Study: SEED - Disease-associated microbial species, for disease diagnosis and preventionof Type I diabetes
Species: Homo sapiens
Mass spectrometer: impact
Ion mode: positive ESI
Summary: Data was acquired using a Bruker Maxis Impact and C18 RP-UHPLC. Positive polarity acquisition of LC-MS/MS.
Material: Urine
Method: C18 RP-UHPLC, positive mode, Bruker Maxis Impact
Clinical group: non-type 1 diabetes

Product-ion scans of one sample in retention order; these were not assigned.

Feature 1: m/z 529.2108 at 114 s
91.051 3
129.061 9
130.045 68
131.048 5
136.071 8
147.071 14
169.052 3
247.098 4
248.082 10
265.108 100
266.111 15
270.064 4
287.091 57
288.094 9

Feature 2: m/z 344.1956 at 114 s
85.026 100
91.051 15
109.062 12
144.098 20
147.073 27
157.045 11
163.071 11
165.086 17
181.012 11
259.066 15
267.116 10
277.076 26
287.090 20
344.196 81

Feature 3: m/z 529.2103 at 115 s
84.042 2
129.061 8
130.045 59
131.048 4
136.071 7
147.071 11
169.053 3
247.099 5
248.083 9
265.108 100
266.111 15
270.064 4
287.090 62
288.094 9

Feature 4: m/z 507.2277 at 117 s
84.042 3
114.087 3
129.062 12
130.045 76
131.048 4
147.071 14
226.099 6
243.127 32
244.129 5
247.098 4
248.084 8
265.108 100
266.111 13
287.091 11

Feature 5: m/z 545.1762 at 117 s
130.045 60
237.084 18
255.093 33
259.067 49
265.107 22
273.102 20
277.076 90
278.081 16
281.084 13
287.091 100
288.091 11
301.069 12
344.120 14
545.169 13

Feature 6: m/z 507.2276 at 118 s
114.088 3
129.061 12
130.045 68
131.048 3
136.071 4
147.071 15
226.100 5
241.095 3
243.126 29
244.129 4
248.083 6
265.108 100
266.111 13
287.091 13

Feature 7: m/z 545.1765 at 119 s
130.045 38
237.082 14
255.093 37
259.067 31
265.108 27
273.102 18
277.077 75
278.078 15
281.086 12
287.091 100
288.095 12
301.069 12
303.059 12
344.115 12

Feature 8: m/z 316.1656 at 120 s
85.026 100
91.052 34
105.030 19
109.061 22
135.076 18
137.055 25
149.054 43
153.086 23
203.027 19
221.037 20
259.066 26
277.077 37
314.186 33
316.166 17

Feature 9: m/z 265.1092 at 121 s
83.058 3
84.042 42
85.045 1
91.051 46
92.054 3
101.068 2
102.052 2
129.061 4
130.045 100
131.049 5
136.071 12
147.072 6
158.056 1
175.080 1

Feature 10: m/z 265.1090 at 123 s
83.058 4
84.042 42
85.045 2
91.052 44
92.055 3
101.068 3
129.062 5
130.046 100
131.049 5
136.071 12
147.072 7
157.071 2
158.055 2
175.081 2

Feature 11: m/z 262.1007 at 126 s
84.042 29
91.052 45
121.061 32
130.046 100
132.041 21
136.070 10
142.011 10
149.054 12
157.071 45
158.054 48
160.023 9
175.081 43
221.037 11
255.095 10

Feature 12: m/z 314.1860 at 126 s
81.068 7
85.026 100
93.068 24
105.031 15
107.083 19
109.061 12
135.077 18
137.054 15
144.097 18
149.055 42
153.085 27
211.090 7
237.103 17
314.187 60

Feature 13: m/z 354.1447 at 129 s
114.064 4
115.069 3
120.077 3
144.097 4
151.034 100
152.037 6
163.033 3
175.073 12
181.010 4
199.022 4
201.094 3
217.033 4
292.153 4
354.147 11

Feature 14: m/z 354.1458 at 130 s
114.062 3
115.072 8
151.034 100
152.037 8
163.034 3
175.073 19
181.011 3
199.021 3
201.096 5
217.029 3
219.104 3
292.155 5
336.138 3
354.143 11

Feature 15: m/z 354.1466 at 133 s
69.069 5
73.064 4
97.062 12
115.071 26
151.034 100
152.038 7
175.073 61
176.075 7
181.012 4
199.020 4
201.095 8
292.157 6
336.140 10
354.146 18

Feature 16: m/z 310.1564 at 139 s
85.026 50
121.061 22
123.077 19
149.055 33
151.070 21
163.001 34
165.987 23
181.013 54
183.025 24
199.021 100
201.037 21
202.009 22
217.029 59
310.159 29

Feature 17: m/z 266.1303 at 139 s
84.957 6
85.026 100
98.982 4
105.030 34
120.077 6
121.081 5
123.041 4
144.097 11
144.987 6
159.059 5
162.998 8
181.009 6
207.059 10
266.130 7

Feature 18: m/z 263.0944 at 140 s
84.958 8
85.026 44
98.983 10
103.051 10
105.031 18
116.066 25
120.076 100
130.061 54
132.040 40
144.987 16
157.071 64
158.055 72
162.998 15
175.081 82

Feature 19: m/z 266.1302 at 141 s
84.957 9
85.026 100
105.031 34
120.076 7
121.079 5
123.040 6
144.097 10
144.987 9
159.060 6
162.998 12
176.084 4
181.008 5
207.059 12
266.132 9

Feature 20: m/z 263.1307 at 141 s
84.957 7
85.026 37
98.981 7
103.052 8
105.030 12
116.067 27
120.077 100
130.061 45
132.040 32
144.987 8
157.071 58
158.055 66
162.997 12
175.081 59

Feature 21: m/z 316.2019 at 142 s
84.078 17
85.026 100
93.068 24
102.088 92
105.030 24
123.113 33
137.054 22
137.092 26
144.097 28
149.056 44
211.091 23
239.120 25
314.186 18
316.202 61

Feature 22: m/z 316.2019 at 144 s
81.067 14
85.026 92
93.067 21
95.082 26
102.088 100
105.030 21
115.035 13
119.082 13
123.113 33
137.092 27
144.097 17
149.055 46
239.122 23
316.201 77

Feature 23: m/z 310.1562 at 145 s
85.026 100
107.047 18
121.061 51
144.097 23
149.055 81
151.070 19
163.001 29
181.012 52
183.029 17
199.022 64
201.038 23
217.031 43
251.082 27
310.156 52

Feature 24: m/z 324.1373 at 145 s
69.068 7
85.026 10
97.063 17
115.072 41
151.073 7
162.051 21
162.106 18
165.048 12
175.073 100
177.067 8
179.065 10
181.013 8
199.021 8
217.032 9

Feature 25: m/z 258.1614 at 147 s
84.042 8
85.026 100
97.061 9
130.060 7
131.080 7
163.118 9
198.988 21
199.088 18
216.996 6
234.944 22
238.077 9
252.951 8
256.186 6
258.159 12

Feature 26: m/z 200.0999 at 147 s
79.052 6
96.041 3
103.051 16
105.041 11
105.066 100
106.072 5
130.060 5
132.964 4
138.957 5
150.978 4
158.967 4
174.979 14
176.974 10
200.098 5

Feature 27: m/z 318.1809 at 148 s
83.083 15
85.026 100
95.083 10
102.088 22
111.077 15
137.091 18
139.070 34
144.097 18
157.081 51
175.091 17
239.120 10
259.110 9
316.202 28
318.181 40

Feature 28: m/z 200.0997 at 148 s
77.037 5
79.052 10
91.049 3
103.050 12
105.041 5
105.067 100
106.070 6
106.988 3
124.999 3
138.960 3
156.969 4
174.975 15
176.974 8
200.100 6

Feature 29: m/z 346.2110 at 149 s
85.026 79
107.081 15
121.098 25
144.096 20
149.090 31
150.050 25
167.101 15
181.012 18
199.022 31
201.116 37
217.031 16
280.990 16
344.196 14
346.210 100

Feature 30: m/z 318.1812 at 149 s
83.083 16
85.026 100
95.083 8
111.077 20
121.061 7
137.092 9
139.071 42
144.097 19
157.081 67
175.090 24
241.099 11
259.109 13
316.201 15
318.182 48
